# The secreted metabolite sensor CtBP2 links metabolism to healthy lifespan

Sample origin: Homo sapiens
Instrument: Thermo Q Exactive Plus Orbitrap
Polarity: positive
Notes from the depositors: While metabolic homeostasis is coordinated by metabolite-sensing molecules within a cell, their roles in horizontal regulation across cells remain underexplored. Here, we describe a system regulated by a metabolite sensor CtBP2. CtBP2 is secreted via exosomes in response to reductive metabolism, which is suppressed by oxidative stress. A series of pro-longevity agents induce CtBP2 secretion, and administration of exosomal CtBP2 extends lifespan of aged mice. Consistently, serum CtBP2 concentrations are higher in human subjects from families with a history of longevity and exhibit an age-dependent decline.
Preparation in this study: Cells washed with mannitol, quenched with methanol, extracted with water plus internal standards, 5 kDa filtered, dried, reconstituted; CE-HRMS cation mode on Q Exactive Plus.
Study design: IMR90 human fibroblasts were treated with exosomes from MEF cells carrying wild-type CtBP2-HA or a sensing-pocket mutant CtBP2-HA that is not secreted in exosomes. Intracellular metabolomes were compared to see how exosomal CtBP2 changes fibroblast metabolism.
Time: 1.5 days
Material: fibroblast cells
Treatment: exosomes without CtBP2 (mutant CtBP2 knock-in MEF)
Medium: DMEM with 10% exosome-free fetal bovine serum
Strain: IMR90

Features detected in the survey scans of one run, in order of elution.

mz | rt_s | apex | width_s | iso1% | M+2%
264.143 | 416 | 1.8e4 | 4 | - | -
712.934 | 416 | 1.7e4 | 2 | - | -
620.448 | 416 | 1.6e4 | 3 | - | -
551.287 | 416 | 1.5e4 | 3 | - | -
543.812 | 416 | 1.4e4 | 3 | - | -
827.754 | 416 | 1.1e5 | 3 | 55 | -
621.318 | 416 | 9.8e4 | 3 | - | -
621.569 | 416 | 6.3e4 | 3 | - | -
712.075 | 416 | 6.2e4 | 4 | 10 | -
623.318 | 416 | 6.1e4 | 4 | - | -
826.093 | 416 | 5.4e4 | 4 | 180 | -
623.443 | 416 | 5.4e4 | 4 | - | -
708.653 | 416 | 4.8e4 | 4 | - | -
623.192 | 416 | 3.6e4 | 5 | 68 | -
293.190 | 416 | 2.8e4 | 3 | 29 | -
712.791 | 416 | 2.4e4 | 3 | - | -
711.932 | 416 | 2.1e4 | 5 | - | -
543.561 | 416 | 1.7e4 | 4 | - | -
543.311 | 416 | 1.2e4 | 3 | - | -
619.695 | 416 | 1.2e4 | 5 | - | -
830.753 | 417 | 1.1e5 | 5 | 78 | -
830.586 | 417 | 9.5e4 | 4 | 132 | -
712.218 | 417 | 9.3e4 | 4 | - | -
712.505 | 417 | 6.7e4 | 4 | - | -
623.568 | 417 | 3.0e4 | 5 | - | -
621.067 | 417 | 2.9e4 | 4 | - | -
623.067 | 417 | 1.4e4 | 4 | - | -
830.419 | 417 | 3.5e4 | 5 | - | -
601.815 | 417 | 1.3e4 | 3 | - | -
168.979 | 418 | 4.1e4 | 6 | - | -
381.162 | 418 | 3.5e4 | 3 | 56 | -
136.953 | 418 | 1.8e4 | 7 | - | -
558.250 | 418 | 1.4e4 | 3 | - | -
554.284 | 418 | 1.2e4 | 6 | - | -
659.984 | 418 | 8.4e4 | 5 | 15 | 7
571.239 | 418 | 1.7e4 | 4 | - | -
831.589 | 418 | 1.5e4 | 4 | - | -
147.113 | 418 | 1.5e4 | 5 | - | -
104.107 | 418 | 1.3e4 | 4 | - | -
376.490 | 419 | 1.1e4 | 3 | - | -
157.086 | 419 | 1.3e4 | 5 | - | -
111.011 | 420 | 1.2e4 | 29 | - | -
218.138 | 420 | 1.2e4 | 6 | - | -
558.318 | 420 | 7.6e4 | 4 | - | -
743.086 | 420 | 5.8e4 | 4 | 109 | -
69.113 | 420 | 3.6e4 | 4 | - | -
446.455 | 420 | 2.8e4 | 3 | - | -
446.655 | 420 | 1.5e4 | 4 | - | -
446.254 | 421 | 2.2e4 | 3 | - | -
400.169 | 421 | 1.6e4 | 2 | 42 | -
292.636 | 421 | 1.4e4 | 3 | 27 | -
141.091 | 421 | 1.3e4 | 3 | - | -
160.084 | 422 | 6.7e4 | 3 | 10 | -
319.160 | 422 | 1.2e4 | 3 | - | -
90.055 | 422 | 9.9e4 | 2 | - | -
287.626 | 422 | 7.6e4 | 2 | 18 | -
301.131 | 422 | 2.5e4 | 3 | 28 | -
622.325 | 423 | 1.3e4 | 3 | 66 | -
293.644 | 423 | 5.7e4 | 3 | 22 | -
296.124 | 423 | 2.2e4 | 2 | - | -
308.139 | 424 | 3.5e4 | 3 | - | -
188.164 | 424 | 1.3e4 | 4 | - | -
88.157 | 424 | 4.8e4 | 4 | - | -
112.037 | 424 | 4.6e4 | 4 | - | -
278.159 | 424 | 3.5e4 | 5 | - | -
322.069 | 424 | 2.8e4 | 3 | - | -
294.190 | 424 | 2.8e4 | 5 | - | -
224.149 | 424 | 1.5e4 | 5 | - | -
246.133 | 424 | 1.3e4 | 5 | - | -
283.145 | 424 | 1.2e4 | 2 | - | -
91.052 | 425 | 1.3e5 | 3 | - | -
290.159 | 425 | 4.3e4 | 4 | 9 | -
128.011 | 425 | 4.1e4 | 4 | - | -
88.158 | 425 | 3.2e4 | 3 | - | -
304.175 | 425 | 2.5e4 | 4 | - | -
321.147 | 425 | 2.3e4 | 4 | - | -
201.084 | 425 | 2.2e4 | 4 | - | -
276.144 | 425 | 2.0e4 | 4 | - | -
492.280 | 425 | 1.3e4 | 5 | - | -
234.133 | 425 | 1.2e4 | 4 | - | -
119.019 | 425 | 1.2e4 | 3 | - | -
132.958 | 425 | 3.5e4 | 4 | - | -
264.144 | 425 | 3.1e4 | 5 | 11 | -
294.633 | 425 | 2.0e4 | 3 | - | -
480.331 | 425 | 1.7e4 | 4 | 27 | -
260.149 | 425 | 1.7e4 | 5 | - | -
92.014 | 426 | 4.6e4 | 4 | - | -
69.113 | 426 | 3.8e4 | 4 | - | -
248.149 | 426 | 2.6e4 | 5 | - | -
250.128 | 426 | 1.3e4 | 5 | - | -
156.077 | 426 | 2.0e4 | 8 | - | -
667.086 | 427 | 1.8e4 | 7 | - | -
206.175 | 427 | 2.8e4 | 4 | 9 | -
659.984 | 428 | 1.1e5 | 6 | - | -
175.119 | 428 | 1.4e4 | 7 | - | -
76.039 | 429 | 5.8e4 | 11 | - | -
308.139 | 429 | 3.1e4 | 4 | 24 | -
69.113 | 429 | 4.0e4 | 6 | - | -
325.173 | 430 | 1.4e5 | 4 | 27 | -
193.118 | 430 | 7.3e4 | 3 | 7 | 2
220.146 | 430 | 3.3e4 | 3 | 15 | 27
174.087 | 430 | 2.1e4 | 3 | 14 | -
660.988 | 430 | 1.6e4 | 4 | - | -
649.340 | 430 | 1.4e4 | 4 | 21 | -
644.010 | 430 | 1.3e4 | 5 | - | -
201.065 | 430 | 1.2e4 | 9 | - | -
300.652 | 430 | 9.3e4 | 4 | 23 | -
141.091 | 430 | 1.4e4 | 13 | - | -
189.123 | 431 | 2.4e4 | 3 | 8 | -
164.566 | 431 | 1.6e4 | 3 | - | -
322.154 | 432 | 4.6e4 | 4 | 32 | -
320.167 | 432 | 6.7e4 | 3 | 31 | -
167.013 | 432 | 3.3e4 | 42 | - | -
136.953 | 432 | 1.5e4 | 8 | - | -
102.091 | 432 | 1.2e4 | 4 | - | -
316.136 | 433 | 4.2e4 | 4 | 24 | -
161.092 | 433 | 9.4e4 | 3 | 7 | -
328.164 | 433 | 2.3e4 | 4 | 40 | -
301.186 | 433 | 1.9e4 | 3 | 48 | -
85.064 | 433 | 1.6e4 | 2 | - | -
208.826 | 433 | 1.5e4 | 3 | - | -
175.089 | 433 | 1.2e4 | 5 | - | -
102.091 | 434 | 2.7e4 | 4 | - | -
219.112 | 434 | 1.8e4 | 3 | - | -
319.258 | 434 | 6.1e4 | 4 | 19 | -
191.048 | 434 | 3.4e4 | 3 | - | -
102.091 | 434 | 2.7e4 | 2 | - | -
439.329 | 434 | 2.0e4 | 3 | 33 | 33
62.060 | 434 | 1.7e4 | 3 | - | -
77.023 | 434 | 1.7e4 | 44 | - | -
180.086 | 434 | 1.3e4 | 3 | - | -
205.118 | 435 | 3.3e4 | 3 | - | -
195.846 | 435 | 2.6e4 | 4 | - | -
74.060 | 435 | 2.5e4 | 53 | - | -
208.824 | 435 | 2.4e4 | 2 | - | -
196.097 | 436 | 3.0e4 | 3 | - | -
163.976 | 436 | 1.2e4 | 3 | - | -
87.080 | 436 | 4.3e4 | 73 | - | -
329.162 | 436 | 2.5e4 | 5 | - | -
323.144 | 436 | 1.4e4 | 3 | - | -
330.179 | 437 | 1.3e4 | 3 | 37 | -
329.642 | 437 | 3.3e4 | 3 | 24 | -
309.165 | 438 | 4.1e4 | 3 | 10 | -
659.984 | 439 | 1.3e5 | 6 | 15 | -
330.134 | 439 | 2.3e4 | 3 | 24 | -
391.283 | 440 | 2.4e4 | 43 | - | -
631.363 | 440 | 1.9e4 | 3 | 83 | -
301.623 | 440 | 1.1e5 | 3 | 24 | -
187.107 | 440 | 9.1e4 | 4 | 9 | -
631.614 | 440 | 2.3e4 | 4 | - | -
182.995 | 440 | 1.4e4 | 8 | - | -
644.010 | 440 | 1.2e4 | 18 | - | -
661.982 | 440 | 1.2e4 | 6 | - | -
175.107 | 441 | 4.0e4 | 3 | - | -
315.676 | 441 | 2.0e4 | 4 | 24 | -
189.087 | 441 | 1.5e4 | 3 | - | -
141.091 | 441 | 1.4e4 | 9 | - | -
336.650 | 441 | 1.2e4 | 3 | 25 | -
357.214 | 441 | 1.1e4 | 4 | 39 | -
190.082 | 442 | 7.0e4 | 3 | 7 | -
194.102 | 442 | 5.9e4 | 3 | 7 | -
502.261 | 442 | 1.2e4 | 3 | 62 | -
228.098 | 442 | 4.8e4 | 3 | 11 | -
455.188 | 442 | 1.2e4 | 2 | - | -
181.987 | 443 | 3.4e4 | 30 | - | -
112.050 | 443 | 2.4e4 | 3 | - | -
201.102 | 443 | 1.2e4 | 40 | - | -
289.212 | 444 | 2.4e4 | 3 | 17 | -
673.276 | 444 | 2.2e4 | 3 | 29 | -
111.011 | 444 | 1.7e4 | 44 | - | -
136.953 | 444 | 1.6e4 | 17 | - | -
179.048 | 444 | 1.5e4 | 3 | - | -
356.665 | 444 | 1.4e4 | 3 | 25 | -
323.181 | 444 | 6.1e4 | 3 | 28 | -
146.068 | 444 | 2.7e4 | 3 | - | -
216.196 | 444 | 2.1e4 | 3 | - | -
292.127 | 444 | 1.7e4 | 3 | - | -
123.066 | 444 | 1.1e4 | 3 | - | -
659.261 | 445 | 1.5e4 | 3 | 30 | -
255.097 | 446 | 3.9e4 | 3 | 11 | -
186.112 | 446 | 1.7e4 | 3 | - | -
190.082 | 447 | 7.7e4 | 3 | 5 | -
203.139 | 447 | 4.9e4 | 3 | 9 | -
213.123 | 447 | 3.3e4 | 12 | - | -
229.191 | 447 | 3.1e4 | 3 | 14 | -
229.154 | 447 | 2.3e4 | 4 | 12 | -
337.171 | 447 | 2.4e4 | 3 | 16 | -
168.979 | 448 | 5.1e4 | 18 | - | -
332.692 | 448 | 3.5e4 | 3 | 35 | -
354.152 | 448 | 1.4e4 | 4 | 49 | -
351.200 | 449 | 2.6e4 | 3 | 35 | -
69.113 | 450 | 4.0e4 | 17 | - | -
244.202 | 450 | 3.1e4 | 3 | 13 | -
364.663 | 450 | 1.3e4 | 4 | 37 | -
157.086 | 450 | 1.3e4 | 33 | - | -
386.713 | 451 | 1.5e5 | 3 | 35 | -
162.112 | 451 | 1.2e4 | 3 | - | -
522.220 | 451 | 5.1e4 | 4 | 65 | -
84.960 | 451 | 3.0e4 | 70 | - | -
219.134 | 452 | 3.6e4 | 3 | - | -
